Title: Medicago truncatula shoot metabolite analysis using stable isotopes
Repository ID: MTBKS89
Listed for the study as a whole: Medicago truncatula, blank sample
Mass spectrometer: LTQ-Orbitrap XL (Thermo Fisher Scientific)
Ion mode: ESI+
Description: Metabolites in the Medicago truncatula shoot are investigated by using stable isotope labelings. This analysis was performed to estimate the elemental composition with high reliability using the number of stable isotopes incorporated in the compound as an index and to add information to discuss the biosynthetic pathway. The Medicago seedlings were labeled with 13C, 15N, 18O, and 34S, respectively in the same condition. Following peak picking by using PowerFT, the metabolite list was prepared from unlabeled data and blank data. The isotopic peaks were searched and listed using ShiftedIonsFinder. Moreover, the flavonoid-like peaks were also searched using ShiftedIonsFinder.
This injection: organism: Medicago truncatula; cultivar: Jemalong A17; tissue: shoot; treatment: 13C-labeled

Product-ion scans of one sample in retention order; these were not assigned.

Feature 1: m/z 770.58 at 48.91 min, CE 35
strong (>30%): 623.30 629.52 752.60 591.15 753.41 707.20 473.74 479.66 727.64 586.99

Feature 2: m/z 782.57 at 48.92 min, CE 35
strong (>30%): 722.34 723.48
medium (5-30%): 502.53 598.56 520.38 641.22 599.54 721.12 597.71 764.58

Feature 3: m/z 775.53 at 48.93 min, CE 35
strong (>30%): 519.42 497.45

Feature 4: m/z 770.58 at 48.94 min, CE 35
strong (>30%): 623.33 629.48 752.75 657.43 576.63
medium (5-30%): 735.72 591.38 513.58 602.44 711.17

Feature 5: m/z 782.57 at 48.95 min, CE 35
strong (>30%): 722.52 723.52 721.81
medium (5-30%): 502.36 520.50 599.63 598.65 764.59 597.79 641.54

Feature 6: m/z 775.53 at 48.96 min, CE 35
strong (>30%): 519.40 497.45

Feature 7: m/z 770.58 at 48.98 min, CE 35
strong (>30%): 623.35 658.58 629.66 591.48 753.53 626.41 752.88 532.42
medium (5-30%): 734.83 505.71

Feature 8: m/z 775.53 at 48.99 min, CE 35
strong (>30%): 519.35 497.46

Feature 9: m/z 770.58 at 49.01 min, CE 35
strong (>30%): 591.14 623.36 752.58 629.64 725.46 753.19 727.55 707.41 724.62
medium (5-30%): 627.71

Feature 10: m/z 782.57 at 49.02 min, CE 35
strong (>30%): 722.45
medium (5-30%): 723.44 598.47 502.49 721.46 599.52 520.43 764.02
weak (<5%): 641.35 542.91

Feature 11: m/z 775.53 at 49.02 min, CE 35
strong (>30%): 519.40 497.43
weak (<5%): 520.42

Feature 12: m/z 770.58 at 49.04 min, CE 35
strong (>30%): 623.44 752.63 629.60 753.75 591.39 603.75 489.53 516.43 537.49 471.49

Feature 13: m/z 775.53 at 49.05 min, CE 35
strong (>30%): 519.39 497.41

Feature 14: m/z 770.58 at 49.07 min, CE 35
strong (>30%): 623.25 738.59 752.76
medium (5-30%): 591.47 598.51 645.68 681.93 706.27 629.72 534.19

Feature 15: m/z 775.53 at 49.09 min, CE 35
strong (>30%): 519.40 497.47

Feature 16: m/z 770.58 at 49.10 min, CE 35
strong (>30%): 623.45 629.47 591.39 752.79 726.86 658.56 724.52 709.88 751.98
medium (5-30%): 335.26

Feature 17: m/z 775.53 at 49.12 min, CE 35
strong (>30%): 519.35 497.46
weak (<5%): 520.31

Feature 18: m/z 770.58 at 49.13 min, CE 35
strong (>30%): 623.47 752.68 629.42 500.95
medium (5-30%): 725.53 602.59 707.56 753.49 591.33 347.36

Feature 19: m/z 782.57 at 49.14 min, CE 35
strong (>30%): 722.28
medium (5-30%): 723.34 502.43 599.55 543.58 598.54 520.44 640.89
weak (<5%): 541.62 542.50

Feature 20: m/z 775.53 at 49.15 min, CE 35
strong (>30%): 519.41 497.43
weak (<5%): 520.49

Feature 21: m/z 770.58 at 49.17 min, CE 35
strong (>30%): 629.42 724.89 623.29 590.46 752.32 752.96 657.50 643.16 541.53 257.29

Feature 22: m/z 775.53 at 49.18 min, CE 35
strong (>30%): 519.41 497.45
weak (<5%): 520.49

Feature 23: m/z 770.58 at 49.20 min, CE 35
strong (>30%): 623.37 707.55 629.52 752.35 752.97 725.65 724.32 591.07 743.54 349.31

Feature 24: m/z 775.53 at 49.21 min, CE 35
strong (>30%): 519.37 497.40
weak (<5%): 520.51

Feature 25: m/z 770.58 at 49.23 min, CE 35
strong (>30%): 623.35 629.28 725.39 753.42 598.65 491.54 752.04 707.65 657.45
medium (5-30%): 724.71

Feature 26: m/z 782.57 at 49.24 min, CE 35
strong (>30%): 722.37 723.46
medium (5-30%): 598.49 502.52 520.32 599.64 641.62 542.61
weak (<5%): 541.36 764.01

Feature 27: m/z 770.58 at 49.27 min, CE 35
strong (>30%): 725.37 623.14 657.40
medium (5-30%): 721.36 753.39 398.01 684.84 623.77 383.39 375.14

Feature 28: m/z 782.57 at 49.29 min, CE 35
strong (>30%): 722.38 723.42
medium (5-30%): 502.47 599.53 520.37 598.59
weak (<5%): 486.64 541.55 641.40 542.43

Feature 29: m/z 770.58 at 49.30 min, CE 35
strong (>30%): 752.27 623.38 707.42 743.11 629.51 658.56 725.60 514.61 753.23
medium (5-30%): 724.93

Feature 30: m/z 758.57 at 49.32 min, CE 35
strong (>30%): 599.44 502.57 478.50 738.89 712.75 600.36
medium (5-30%): 739.55 557.57 701.80 722.27

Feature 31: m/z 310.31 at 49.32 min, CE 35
strong (>30%): 293.24 275.34
medium (5-30%): 163.20 212.22 177.29 149.19 240.42 226.36 198.31 135.13

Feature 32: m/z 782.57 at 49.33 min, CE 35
strong (>30%): 722.47 723.43
medium (5-30%): 721.67 598.49 502.43 520.34 599.55 541.50 641.64 489.45

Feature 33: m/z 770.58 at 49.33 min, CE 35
strong (>30%): 623.20 752.43 629.66 753.66 573.76
medium (5-30%): 707.64 725.41 535.54 540.70 436.84

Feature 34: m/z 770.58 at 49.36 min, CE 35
strong (>30%): 623.44 725.65 752.55
medium (5-30%): 597.90 734.54 753.46 598.56 668.27 685.37 387.51

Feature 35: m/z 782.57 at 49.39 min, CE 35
strong (>30%): 722.63 723.43 721.97 598.50 520.41
medium (5-30%): 502.37 385.44 599.58 488.57 489.54

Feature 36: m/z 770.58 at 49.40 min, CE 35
strong (>30%): 752.48 623.33 709.86 707.11 573.42 629.62 628.92 724.91
medium (5-30%): 725.61 603.73

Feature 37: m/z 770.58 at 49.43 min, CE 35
strong (>30%): 629.41 752.54 623.44 591.30
medium (5-30%): 657.34 711.95 293.50 237.60 327.99 753.49

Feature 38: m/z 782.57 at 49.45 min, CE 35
strong (>30%): 722.47 723.51
medium (5-30%): 502.48 598.51 520.47 721.49 641.24 488.44
weak (<5%): 599.54 739.58

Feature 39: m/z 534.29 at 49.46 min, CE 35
strong (>30%): 489.18
medium (5-30%): 488.38 369.13 383.28 293.17 432.24
weak (<5%): 209.16 487.41 515.67 431.32

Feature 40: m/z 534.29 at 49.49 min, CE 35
strong (>30%): 489.22
medium (5-30%): 488.12 369.10 432.34 383.18 293.13
weak (<5%): 516.52 515.37 431.49 209.14

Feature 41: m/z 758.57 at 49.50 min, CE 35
strong (>30%): 496.60 502.67 599.75 660.85 695.85
medium (5-30%): 696.71 575.78 399.17 711.43 552.72

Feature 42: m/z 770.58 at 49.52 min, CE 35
strong (>30%): 576.62 623.44 629.45 712.63 707.55 653.53 484.46 603.62 427.43 573.53

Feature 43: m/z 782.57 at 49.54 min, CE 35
strong (>30%): 722.51 723.50 721.88
medium (5-30%): 502.57 598.47 599.68 520.50 764.35 763.51
weak (<5%): 597.65

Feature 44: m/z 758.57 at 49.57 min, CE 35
strong (>30%): 599.48 741.32 502.71 496.18 478.37 601.62 701.49 739.54 439.36 479.40

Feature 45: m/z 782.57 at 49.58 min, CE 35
strong (>30%): 722.39
medium (5-30%): 723.38 502.49 641.45 599.61
weak (<5%): 500.15 583.17 520.41 647.35 719.61

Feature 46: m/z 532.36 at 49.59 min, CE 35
strong (>30%): 487.19 431.13
medium (5-30%): 375.30
weak (<5%): 514.70 513.55

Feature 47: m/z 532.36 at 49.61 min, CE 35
strong (>30%): 487.18 431.18
medium (5-30%): 375.22
weak (<5%): 514.51 513.53

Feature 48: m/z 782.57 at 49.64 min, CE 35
strong (>30%): 722.42 723.50 721.64
medium (5-30%): 520.41 598.55 502.49 641.36 599.52 763.73 764.47

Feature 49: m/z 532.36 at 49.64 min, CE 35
strong (>30%): 487.19 431.22
medium (5-30%): 375.24
weak (<5%): 514.48 513.47

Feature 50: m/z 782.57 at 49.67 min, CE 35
strong (>30%): 722.45 723.53
medium (5-30%): 520.46 502.37 598.58 721.41
weak (<5%): 641.61 599.55 764.50 597.65

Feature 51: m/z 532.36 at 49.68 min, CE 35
strong (>30%): 487.22 431.18
medium (5-30%): 375.31
weak (<5%): 514.59

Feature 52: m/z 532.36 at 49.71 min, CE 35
strong (>30%): 487.24 431.21
medium (5-30%): 375.33
weak (<5%): 514.55 513.47

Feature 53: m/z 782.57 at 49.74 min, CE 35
strong (>30%): 722.46
medium (5-30%): 723.46 721.62 598.35 502.49 763.88 520.44 641.59
weak (<5%): 764.68 599.52

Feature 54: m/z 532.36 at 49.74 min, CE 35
strong (>30%): 487.19 431.20
medium (5-30%): 375.25
weak (<5%): 514.65

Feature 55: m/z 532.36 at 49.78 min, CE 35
strong (>30%): 487.19 431.19
medium (5-30%): 375.23

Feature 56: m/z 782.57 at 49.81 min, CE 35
strong (>30%): 722.40 723.37
medium (5-30%): 721.30 502.47 641.40 599.66 598.47 763.88 520.42 597.53

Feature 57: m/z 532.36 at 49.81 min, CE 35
strong (>30%): 487.20 431.20
medium (5-30%): 375.30

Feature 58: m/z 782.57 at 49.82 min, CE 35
strong (>30%): 724.24 502.41 503.47 765.55 600.52 723.04
medium (5-30%): 611.50 648.65 623.38 293.34

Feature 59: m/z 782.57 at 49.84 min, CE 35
strong (>30%): 722.45 723.38
medium (5-30%): 598.61 502.45 721.63 520.40 763.65 764.62
weak (<5%): 597.87 599.51

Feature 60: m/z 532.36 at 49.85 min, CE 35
strong (>30%): 487.21 431.19
medium (5-30%): 375.34

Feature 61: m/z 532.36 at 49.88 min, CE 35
strong (>30%): 487.22 431.23
medium (5-30%): 375.34

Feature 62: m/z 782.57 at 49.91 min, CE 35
strong (>30%): 722.52 723.55 721.79
medium (5-30%): 598.51 502.45 599.49 597.86
weak (<5%): 520.37 737.09 641.73

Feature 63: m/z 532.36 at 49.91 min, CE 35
strong (>30%): 487.23 431.22
medium (5-30%): 375.27
weak (<5%): 514.75

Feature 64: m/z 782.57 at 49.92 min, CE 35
strong (>30%): 723.31 724.39
medium (5-30%): 764.93 600.56 521.20 502.60 685.61 739.89 642.58 520.55

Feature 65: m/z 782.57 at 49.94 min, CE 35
strong (>30%): 722.40 723.39
medium (5-30%): 721.61 598.55 502.40 599.49 520.20 763.58
weak (<5%): 697.88 745.33

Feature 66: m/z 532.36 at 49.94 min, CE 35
strong (>30%): 487.21 431.22
medium (5-30%): 375.31

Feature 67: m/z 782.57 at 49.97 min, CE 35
strong (>30%): 722.46 723.44
medium (5-30%): 721.74 598.43 520.38 599.63 764.08 641.60
weak (<5%): 502.46 478.55

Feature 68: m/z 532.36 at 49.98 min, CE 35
strong (>30%): 487.18 431.23
medium (5-30%): 375.26
weak (<5%): 514.68

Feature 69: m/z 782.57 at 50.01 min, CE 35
strong (>30%): 722.53
medium (5-30%): 723.55 599.48 597.99 520.48 721.60 502.41 598.69 641.77
weak (<5%): 622.97

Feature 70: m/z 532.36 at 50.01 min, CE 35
strong (>30%): 487.19 431.24
medium (5-30%): 375.23

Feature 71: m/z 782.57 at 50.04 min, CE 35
strong (>30%): 722.45 723.37
medium (5-30%): 721.68 598.55 502.59 520.53 599.52
weak (<5%): 597.42 763.47 764.49

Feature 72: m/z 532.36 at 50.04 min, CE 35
strong (>30%): 487.18 431.22
medium (5-30%): 375.19

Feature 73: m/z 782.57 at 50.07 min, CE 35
strong (>30%): 722.34 723.51
medium (5-30%): 502.33 598.65 599.54
weak (<5%): 597.91 641.46 575.53 695.57 486.26

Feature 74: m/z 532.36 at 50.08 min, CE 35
strong (>30%): 487.21 431.16
medium (5-30%): 375.34
weak (<5%): 513.47 514.46

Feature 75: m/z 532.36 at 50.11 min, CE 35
strong (>30%): 487.20 431.19
medium (5-30%): 375.17
weak (<5%): 514.47

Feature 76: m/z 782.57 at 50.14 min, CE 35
strong (>30%): 722.39 723.54
medium (5-30%): 598.44 502.46 641.53 520.48
weak (<5%): 599.43 701.28 626.51 763.51

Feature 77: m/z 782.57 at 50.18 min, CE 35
strong (>30%): 722.40 723.51
medium (5-30%): 598.57 721.44 520.29 599.52
weak (<5%): 641.56 764.50 597.38 502.50

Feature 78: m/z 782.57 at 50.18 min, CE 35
strong (>30%): 724.43 723.50 765.66 520.79 502.33
medium (5-30%): 642.72 526.25 609.53 657.94 521.76

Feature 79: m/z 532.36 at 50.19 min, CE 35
strong (>30%): 487.22 431.26
medium (5-30%): 375.23
weak (<5%): 514.49 513.58

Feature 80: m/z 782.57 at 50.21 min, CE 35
strong (>30%): 722.39 723.40
medium (5-30%): 598.49 502.49 599.61 520.43 764.34
weak (<5%): 641.47 763.53 478.65

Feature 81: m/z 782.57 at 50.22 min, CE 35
strong (>30%): 724.50 643.55
medium (5-30%): 766.69 504.48 765.93 522.43 502.31 520.32 721.50 723.52

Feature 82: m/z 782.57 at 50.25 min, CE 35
strong (>30%): 724.50 723.61 765.42 503.41 642.03 502.44
medium (5-30%): 722.54 696.41 671.28 721.66

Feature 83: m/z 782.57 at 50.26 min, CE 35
strong (>30%): 766.30 724.52 520.36 521.43 522.51 503.60 685.13 741.17 767.00 502.62

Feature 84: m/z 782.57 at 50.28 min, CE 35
strong (>30%): 722.46 723.39
medium (5-30%): 721.73 598.52 502.50 520.44 599.48 576.72
weak (<5%): 764.52 763.62

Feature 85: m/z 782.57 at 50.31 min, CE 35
strong (>30%): 722.46 723.57
medium (5-30%): 721.77 598.54 502.40 599.63 597.54 520.34
weak (<5%): 763.70 764.76

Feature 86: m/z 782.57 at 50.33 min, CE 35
strong (>30%): 520.56 724.60 643.60 502.50 461.24 503.46 766.81 765.65 522.24 725.71

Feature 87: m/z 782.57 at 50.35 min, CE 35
strong (>30%): 722.46
medium (5-30%): 723.46 520.44 502.47 598.44 721.32
weak (<5%): 599.44 763.50 597.56 635.37

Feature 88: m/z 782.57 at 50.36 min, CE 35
strong (>30%): 724.54 766.76 725.42 504.31 765.90 482.56 520.50 741.60 522.66 767.74

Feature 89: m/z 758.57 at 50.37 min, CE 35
strong (>30%): 599.44 496.60 740.05 502.68 601.55 659.73 698.25 623.51 570.35 739.03

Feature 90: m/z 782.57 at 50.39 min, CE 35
strong (>30%): 724.23 766.03 766.76 503.49 461.40
medium (5-30%): 502.45 521.54 706.48 504.44 725.18

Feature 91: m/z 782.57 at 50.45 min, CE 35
strong (>30%): 722.40 723.35
medium (5-30%): 502.52 721.56 598.48 599.43
weak (<5%): 520.32 764.06 764.75 641.47

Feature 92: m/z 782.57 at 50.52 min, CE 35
strong (>30%): 722.49 723.54
medium (5-30%): 598.59 721.35 502.33 520.44
weak (<5%): 599.55 641.38 763.95 764.86

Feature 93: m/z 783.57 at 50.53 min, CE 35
strong (>30%): 724.58 723.62 765.65 600.45 503.44
medium (5-30%): 641.88 520.43 545.16 547.57 481.47

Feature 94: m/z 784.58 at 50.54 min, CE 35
strong (>30%): 724.30 520.44 765.73 766.71 502.44 725.45 738.61 643.61 504.37 503.50

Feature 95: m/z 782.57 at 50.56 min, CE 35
strong (>30%): 722.47 723.48
medium (5-30%): 721.75 598.64 764.73 599.62 641.38
weak (<5%): 520.50 502.55 763.53

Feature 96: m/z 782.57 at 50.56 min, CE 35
strong (>30%): 723.29 724.52 765.13
medium (5-30%): 503.46 502.46 521.66 520.33 709.58 740.58 483.19

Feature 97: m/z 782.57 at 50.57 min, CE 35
strong (>30%): 724.23 766.58 765.56 522.66 520.37 487.57
medium (5-30%): 504.44 725.36 643.42 502.19

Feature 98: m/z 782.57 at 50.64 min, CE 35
strong (>30%): 766.38 725.51 502.41 699.27 520.41 353.07 720.93 444.36 462.44 420.51

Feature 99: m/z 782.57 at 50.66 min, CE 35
strong (>30%): 722.39 723.52
medium (5-30%): 598.55 502.52 520.32 763.69
weak (<5%): 721.72 599.72 641.26 764.70

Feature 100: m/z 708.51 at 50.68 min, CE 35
strong (>30%): 663.38
medium (5-30%): 607.29

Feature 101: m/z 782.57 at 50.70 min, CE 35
strong (>30%): 722.47 723.43
medium (5-30%): 502.38 721.32 520.44 598.50 764.08 738.99
weak (<5%): 599.48 647.62

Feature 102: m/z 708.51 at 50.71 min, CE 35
strong (>30%): 663.33
medium (5-30%): 607.33

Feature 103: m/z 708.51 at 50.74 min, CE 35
strong (>30%): 663.35
medium (5-30%): 607.35

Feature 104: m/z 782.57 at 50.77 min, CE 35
strong (>30%): 722.45 723.41
medium (5-30%): 721.73 598.46 502.45 599.55 641.59 520.51 763.76
weak (<5%): 523.59

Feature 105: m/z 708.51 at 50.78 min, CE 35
strong (>30%): 663.32
medium (5-30%): 607.33

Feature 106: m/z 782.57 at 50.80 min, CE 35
strong (>30%): 722.47 723.47
medium (5-30%): 598.52 502.46 764.53 721.32 520.51 641.63
weak (<5%): 599.56 597.76

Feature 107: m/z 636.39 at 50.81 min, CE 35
strong (>30%): 576.52 577.48 575.53
medium (5-30%): 578.50
weak (<5%): 606.48 605.49 609.54 607.45 604.57 608.61

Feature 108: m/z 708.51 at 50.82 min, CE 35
strong (>30%): 663.37
medium (5-30%): 607.28

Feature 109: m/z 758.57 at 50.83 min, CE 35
strong (>30%): 555.46 599.46 502.54 704.52 740.38 556.58 739.57 669.55 554.62 710.95

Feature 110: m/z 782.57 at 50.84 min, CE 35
strong (>30%): 722.27
medium (5-30%): 723.37 502.51 764.53 598.53 599.46 763.52
weak (<5%): 749.62 525.45 520.36

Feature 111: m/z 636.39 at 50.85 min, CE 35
strong (>30%): 576.50 577.51 575.52
medium (5-30%): 578.53 605.57
weak (<5%): 606.56 609.53 604.66 607.47 608.50

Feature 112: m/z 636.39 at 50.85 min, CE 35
strong (>30%): 575.52 576.50
medium (5-30%): 574.48 577.49 605.47
weak (<5%): 604.50 606.49 608.49 609.50 486.54

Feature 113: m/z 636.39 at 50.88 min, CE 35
strong (>30%): 576.56 577.51
medium (5-30%): 575.65 578.47 606.44
weak (<5%): 605.47 607.46 609.57 608.58 487.54

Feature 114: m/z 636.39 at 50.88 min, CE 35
strong (>30%): 575.46 576.49
medium (5-30%): 574.47 577.52 605.54
weak (<5%): 604.56 608.46 606.52 603.63 500.50

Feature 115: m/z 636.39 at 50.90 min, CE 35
strong (>30%): 576.47 577.49
medium (5-30%): 575.49 578.57 606.48
weak (<5%): 605.48 609.56 607.43 608.43 544.54

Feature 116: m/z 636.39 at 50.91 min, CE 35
strong (>30%): 575.55 576.49 574.66
medium (5-30%): 577.48 605.40
weak (<5%): 606.48 604.50 608.49 543.39 603.55

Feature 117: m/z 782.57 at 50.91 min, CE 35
strong (>30%): 722.40 723.52
medium (5-30%): 502.35 598.63 520.46 599.63 764.30 721.15 597.71
weak (<5%): 544.57

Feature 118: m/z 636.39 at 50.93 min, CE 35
strong (>30%): 576.55 575.53 577.51
medium (5-30%): 578.48 605.45
weak (<5%): 606.47 608.56 604.44 609.52 607.49
